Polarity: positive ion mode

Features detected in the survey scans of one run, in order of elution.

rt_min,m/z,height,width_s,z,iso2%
1.38,128.959,1.3e1,8,-,-
1.38,360.153,1.2e1,5,-,-
1.38,281.062,1.0e1,4,-,-
1.39,131.047,9.1e0,5,-,-
1.40,182.088,1.1e1,4,-,-
1.40,143.968,9.1e0,4,-,-
1.40,102.059,1.3e1,6,-,-
1.40,161.053,9.5e0,4,-,-
1.42,115.044,1.6e1,6,-,-
1.42,397.056,1.1e1,3,-,-
1.43,151.071,8.9e0,6,-,-
1.44,104.060,3.8e1,5,-,-
1.45,314.986,1.2e1,6,-,-
1.45,138.056,1.0e1,5,-,-
1.45,127.043,1.5e1,3,-,-
1.48,443.982,1.0e1,4,-,-
1.48,118.088,8.1e0,6,-,-
1.49,405.992,4.1e1,3,-,-
1.49,365.122,2.7e1,5,-,-
1.49,299.958,1.0e1,5,-,-
1.50,141.024,5.3e1,4,1,-
1.50,462.986,4.8e1,3,-,-
1.50,185.016,1.6e1,4,-,-
1.50,140.008,1.2e1,2,-,-
1.50,403.989,1.0e1,3,-,-
1.51,125.028,4.2e1,7,-,-
1.51,187.026,2.8e1,3,-,-
1.51,487.040,8.1e0,4,-,-
1.51,407.038,4.7e1,3,-,-
1.51,409.036,4.2e1,4,-,-
1.51,335.948,3.5e1,4,-,-
1.51,182.088,1.2e1,3,-,-
1.52,157.019,5.3e1,7,-,-
1.52,147.035,4.5e1,3,-,-
1.53,111.012,5.2e1,5,-,-
1.53,440.996,5.1e1,3,-,-
1.53,406.157,2.7e1,4,-,-
1.53,589.075,2.3e1,5,-,-
1.53,201.969,1.7e1,5,-,-
1.53,261.063,1.7e1,6,-,-
1.53,427.020,1.0e1,4,-,-
1.54,492.913,9.1e0,2,-,-
1.55,148.066,2.5e1,12,-,-
1.56,229.159,5.8e1,5,-,-
1.56,568.145,1.7e1,3,-,-
1.56,364.081,1.4e1,3,-,-
1.56,229.163,5.8e1,5,-,-
1.56,673.197,4.7e1,3,-,-
1.56,130.967,1.2e1,4,-,-
1.57,107.074,8.1e0,4,-,-
1.58,348.084,3.0e1,6,-,-
1.58,256.141,2.4e1,6,-,-
1.58,188.098,1.7e1,2,-,-
1.59,169.018,1.4e1,3,-,-
1.62,102.098,1.9e1,5,-,-
1.62,155.011,2.5e1,6,-,-
1.63,246.154,2.0e1,4,-,-
1.64,158.964,1.6e1,4,-,-
1.64,102.061,1.0e1,4,-,-
1.64,134.053,8.1e0,4,-,-
1.66,185.950,1.3e1,3,-,-
1.68,189.047,9.1e0,3,-,-
1.70,170.088,2.3e1,4,-,-
1.71,143.037,1.0e1,4,-,-
1.72,158.969,2.5e1,14,-,-
1.72,185.956,1.5e1,3,-,-
1.73,275.995,1.7e1,5,-,-
1.73,147.043,1.2e1,5,-,-
1.74,130.975,1.3e1,7,-,-
1.74,129.023,1.2e1,7,-,-
1.77,155.008,1.9e1,4,-,-
1.77,104.110,1.8e1,8,-,-
1.78,348.083,4.1e1,8,-,-
1.78,277.047,2.3e1,4,-,-
1.79,104.115,1.4e1,4,-,-
1.80,166.067,5.4e1,11,-,-
1.80,121.070,3.1e1,4,-,-
1.80,556.159,1.8e1,4,-,-
1.82,538.140,3.2e1,3,-,-
1.82,323.598,2.8e1,2,-,-
1.82,102.130,1.2e1,3,-,-
1.83,172.065,1.3e1,3,-,-
1.84,102.095,1.7e1,22,-,-
1.84,157.055,1.0e1,3,-,-
1.84,417.025,7.8e0,2,-,-
1.86,524.212,3.9e1,11,-,-
1.86,217.960,1.7e1,8,-,-
1.86,564.202,1.2e1,5,-,-
1.87,205.123,2.6e1,3,-,-
1.88,408.012,5.8e1,4,-,-
1.88,219.062,1.6e1,4,-,-
1.89,213.989,2.9e1,4,-,-
1.89,332.158,1.8e1,4,-,-
1.89,350.039,1.7e1,4,-,-
1.89,232.015,1.4e1,5,-,-
1.89,269.572,1.1e1,3,-,-
1.89,289.980,5.3e1,4,-,-
1.89,275.020,2.6e1,5,-,-
1.89,328.160,2.4e1,3,-,-
1.89,131.053,9.8e0,4,-,-
1.90,152.062,2.5e1,5,-,-
1.90,189.963,2.0e1,5,-,-
1.90,449.229,2.0e1,3,-,-
1.90,535.196,1.4e1,4,-,-
1.90,213.128,1.3e1,6,-,-
1.91,159.033,1.8e1,9,-,-
1.91,242.170,1.1e1,4,-,-
1.92,170.050,4.2e1,3,-,-
1.92,188.062,1.7e1,5,-,-
1.93,116.082,9.9e0,6,-,-
1.94,169.018,5.2e1,4,-,-
1.94,141.023,1.4e1,4,-,-
1.96,462.258,1.3e1,5,-,-
1.98,121.068,2.1e1,6,-,-
1.98,104.109,1.1e1,5,-,-
1.99,241.161,5.5e1,6,-,-
2.00,219.143,4.5e1,3,-,-
2.01,233.162,4.4e1,5,-,-
2.01,113.969,4.1e1,13,-,-
2.01,101.027,1.0e1,2,-,-
2.02,116.077,2.9e1,6,-,-
2.03,780.329,4.6e1,4,-,-
2.03,258.153,3.6e1,4,-,-
2.03,288.209,2.6e1,6,-,-
2.05,474.226,3.8e1,4,-,-
2.08,239.108,2.3e1,3,-,-
2.10,130.970,1.6e1,3,-,-
2.10,158.006,9.1e0,6,-,-
2.10,139.021,8.1e0,6,-,-
2.11,184.071,3.9e1,3,-,-
2.14,114.974,1.4e1,3,-,-
2.16,111.022,9.1e0,5,-,-
2.16,333.180,1.8e1,5,-,-
2.16,145.053,1.2e1,3,-,-
2.18,123.050,1.4e1,4,-,-
2.19,130.055,1.0e1,6,-,-
2.20,568.160,4.2e1,4,1,-
2.22,128.955,2.6e1,17,-,-
2.22,155.006,2.5e1,4,-,-
2.22,111.025,1.3e1,5,-,-
2.23,269.122,3.6e1,4,-,-
2.23,150.060,2.1e1,3,-,-
2.25,291.098,1.2e1,3,-,-
2.25,179.085,9.5e0,3,-,-
2.26,358.217,2.1e1,3,-,-
2.26,334.170,9.1e0,7,-,-
2.27,188.097,1.0e1,4,-,-
2.28,239.107,1.7e1,3,-,-
2.31,158.967,3.9e1,48,1,-
2.32,102.096,1.9e1,13,-,-
2.33,189.128,5.8e1,3,-,-
2.33,130.972,2.7e1,15,-,-
2.33,102.093,2.2e1,8,-,-
2.33,132.105,9.1e0,2,-,-
2.34,283.137,5.3e1,4,-,-
2.35,111.026,1.4e1,6,-,-
2.36,139.046,1.4e1,3,-,-
2.37,314.190,2.1e1,3,-,-
2.39,162.026,1.5e1,5,-,-
2.40,102.096,1.7e1,4,-,-
2.41,114.974,1.0e1,5,-,-
2.42,328.207,2.8e1,2,-,-
2.42,535.137,2.4e1,4,-,-
2.45,260.204,1.1e1,5,-,-
2.46,128.955,2.3e1,9,-,-
2.46,130.972,2.1e1,2,-,-
2.47,128.959,2.5e1,7,-,-
2.47,142.973,1.3e1,4,-,-
2.49,102.093,2.3e1,4,-,-
2.49,116.074,2.1e1,2,-,-
2.49,115.970,8.1e0,7,-,-
2.51,350.004,3.3e1,2,-,-
2.52,219.977,2.0e1,4,-,-
2.53,150.073,8.2e0,3,-,-
2.54,534.240,2.7e1,3,-,-
2.55,107.056,4.3e1,3,-,-
2.55,103.059,5.3e1,3,-,-
2.56,745.390,4.8e1,4,-,-
2.56,130.975,1.8e1,3,-,-
2.57,522.260,2.4e1,2,-,-
2.57,182.982,1.1e1,5,-,-
2.57,173.132,9.1e0,3,-,-
2.58,137.064,5.5e1,3,-,-
2.58,432.244,1.0e1,3,-,-
2.58,115.969,9.1e0,7,-,-
2.58,149.029,8.4e0,3,-,-
2.59,373.196,9.7e0,5,-,-
2.60,338.117,2.7e1,4,-,-
2.60,311.138,5.3e1,3,-,-
2.60,130.976,2.2e1,6,-,-
2.61,362.202,2.4e1,4,-,-
2.63,317.188,2.3e1,3,-,-
2.65,371.020,3.6e1,3,-,-
2.65,385.120,2.8e1,4,-,-
2.65,386.113,1.1e1,3,-,-
2.66,382.175,4.1e1,3,-,-
2.66,137.026,2.0e1,5,-,-
2.66,117.105,1.5e1,2,-,-
2.66,185.132,1.1e1,4,-,-
2.67,391.199,1.0e1,3,-,-
